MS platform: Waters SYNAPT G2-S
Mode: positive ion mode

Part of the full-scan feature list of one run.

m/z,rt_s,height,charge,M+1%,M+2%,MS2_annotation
688.198,59,2.0e3,1,15,-,
721.504,71,6.6e5,1,45,10,
663.451,71,5.0e5,1,44,-,Tris(2;4-di-tert-butylphenyl)phosphate; C42H63O4P [M+H]+
327.077,71,7.9e4,-,-,-,
701.406,71,7.8e4,-,-,-,
607.386,71,3.1e4,1,42,-,
750.518,71,2.6e4,-,-,-,
685.432,71,2.1e4,-,-,-,
251.047,71,9.0e3,-,-,-,
430.242,75,3.1e5,-,-,-,
533.347,75,1.3e4,-,-,-,
385.273,80,1.3e5,1,25,-,
329.208,80,3.7e4,-,-,-,
119.086,80,3.6e4,-,-,-,
195.123,80,3.0e4,-,-,-,
133.086,80,2.3e4,-,-,-,
546.398,80,1.5e4,-,-,-,
283.175,80,1.1e4,-,-,-,
177.112,80,1.1e4,-,-,-,
635.411,80,9.1e3,-,-,-,
479.276,80,7.0e3,-,-,-,
476.302,80,4.7e3,-,-,-,
133.065,80,3.6e3,-,-,-,
102.092,80,2.8e3,-,-,-,
118.066,80,2.6e3,-,-,-,
445.287,80,2.1e3,-,-,-,
131.086,80,1.8e3,-,-,-,
135.081,80,1.8e3,-,-,-,
121.102,80,1.5e3,-,-,-,
628.495,80,1.5e3,-,-,-,
704.512,83,6.8e4,-,-,-,
179.064,83,4.4e4,-,-,-,
726.445,83,2.0e4,-,-,-,
658.507,83,1.0e4,-,-,-,
621.395,83,6.2e3,-,-,-,
327.200,83,3.8e3,-,-,-,
371.224,83,1.6e3,-,-,-,
792.563,88,5.2e4,-,-,-,
748.537,88,4.9e4,-,-,-,
769.468,88,4.6e4,1,39,-,
